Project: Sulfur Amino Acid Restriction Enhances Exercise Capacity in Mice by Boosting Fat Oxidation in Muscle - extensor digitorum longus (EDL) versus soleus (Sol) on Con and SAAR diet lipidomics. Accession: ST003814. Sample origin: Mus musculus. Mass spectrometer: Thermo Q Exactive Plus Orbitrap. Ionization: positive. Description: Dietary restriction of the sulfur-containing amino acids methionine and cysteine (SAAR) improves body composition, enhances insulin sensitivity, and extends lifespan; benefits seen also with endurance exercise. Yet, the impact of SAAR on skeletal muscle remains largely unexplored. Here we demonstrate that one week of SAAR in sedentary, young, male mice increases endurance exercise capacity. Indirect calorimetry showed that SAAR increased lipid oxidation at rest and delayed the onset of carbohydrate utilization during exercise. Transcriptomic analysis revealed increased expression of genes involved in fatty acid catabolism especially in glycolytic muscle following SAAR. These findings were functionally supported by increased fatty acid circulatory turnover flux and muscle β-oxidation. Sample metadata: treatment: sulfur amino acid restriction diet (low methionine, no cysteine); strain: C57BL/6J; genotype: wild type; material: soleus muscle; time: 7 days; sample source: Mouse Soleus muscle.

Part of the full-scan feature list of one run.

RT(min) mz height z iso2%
13.04 812.541 2.0e6 1 -
13.04 846.562 9.5e5 1 -
13.04 676.302 7.2e5 - -
13.04 721.584 4.6e5 1 -
13.04 491.481 4.6e5 - -
13.04 447.358 3.8e5 - -
13.06 718.536 2.3e6 1 10
13.06 752.759 1.2e6 1 12
13.06 792.573 6.5e5 1 -
13.06 610.575 5.0e5 1 24
13.06 766.775 4.3e5 1 -
13.09 808.582 1.3e6 1 14
13.09 723.707 6.9e5 1 -
13.09 647.642 4.8e5 - -
13.09 738.743 4.6e5 1 -
13.09 764.759 4.3e5 1 -
13.11 613.270 1.8e6 1 -
13.11 704.171 4.1e5 1 -
13.13 644.466 5.8e5 - -
13.13 862.605 5.7e5 1 -
13.13 840.572 5.1e5 1 -
13.13 702.984 3.7e5 1 -
13.13 579.534 3.4e5 1 -
13.16 736.489 2.9e6 1 9
13.16 837.573 1.3e6 1 -
13.16 810.504 4.5e5 1 -
13.16 688.490 4.2e5 1 -
13.16 507.513 4.2e5 - -
13.16 803.830 3.7e5 1 -
13.16 856.589 3.4e5 1 -
13.18 906.605 1.1e6 1 15
13.18 834.562 7.1e5 1 -
13.18 842.507 5.7e5 1 -
13.18 524.539 3.9e5 1 -
13.18 805.283 3.7e5 1 -
13.20 384.325 9.2e5 1 -
13.20 851.589 6.9e5 1 -
13.20 889.578 5.5e5 1 -
13.20 629.549 4.7e5 1 -
13.22 743.676 2.7e6 1 -
13.22 730.680 2.4e6 1 12
13.22 786.744 1.6e6 1 18
13.22 723.578 8.3e5 1 -
13.22 767.675 7.1e5 1 -
13.22 386.341 4.3e5 - -
13.22 638.607 4.2e5 1 -
13.22 830.732 4.2e5 1 -
13.22 844.748 3.4e5 1 -
13.25 784.727 3.4e6 1 -
13.25 758.711 2.2e6 1 14
13.25 447.346 1.7e6 1 -
13.25 553.389 1.4e6 1 -
13.25 411.382 9.8e5 1 -
13.25 839.561 5.3e5 - -
13.25 630.511 4.8e5 - -
13.27 383.351 7.2e5 1 -
13.27 802.739 6.6e5 1 24
13.27 894.599 6.5e5 1 -
13.27 618.511 5.6e5 1 -
13.27 781.691 5.2e5 1 -
13.27 491.481 4.1e5 1 -
13.29 867.584 1.6e6 1 14
13.29 850.556 6.9e5 1 -
13.29 704.626 5.4e5 - -
13.29 508.508 4.0e5 1 -
13.29 420.276 4.0e5 - -
13.29 578.375 3.5e5 1 -
13.32 900.550 1.5e6 1 16
13.34 679.448 2.8e6 1 16
13.34 834.599 1.5e6 1 17
13.34 814.534 1.2e6 1 -
13.34 814.558 7.8e5 1 -
13.34 766.535 4.5e5 1 -
13.34 810.601 3.8e5 1 -
13.36 876.548 1.2e6 1 -
13.36 866.588 8.1e5 - -
13.36 784.487 8.1e5 1 -
13.36 381.335 4.6e5 1 -
13.39 714.505 1.3e6 1 11
13.41 768.552 2.2e6 1 9
13.43 829.809 9.6e5 - -
13.43 519.512 7.0e5 1 -
13.43 888.621 5.6e5 1 -
13.46 591.570 5.0e5 - -
13.46 765.559 4.3e5 1 -
13.46 736.582 3.4e5 1 -
13.48 831.332 7.4e5 1 -
13.48 829.796 7.1e5 1 23
13.48 868.524 6.0e5 - -
13.50 491.408 1.4e6 1 -
13.50 608.596 8.4e5 1 -
13.50 524.372 6.3e5 1 -
13.50 716.558 3.7e5 - -
13.52 538.555 3.3e6 1 8
13.52 521.528 2.7e6 1 10
13.52 647.421 2.2e6 1 11
13.52 664.489 4.3e5 1 -
13.52 779.664 3.5e5 - -
13.55 416.387 7.1e5 1 -
13.55 733.193 3.5e5 1 -
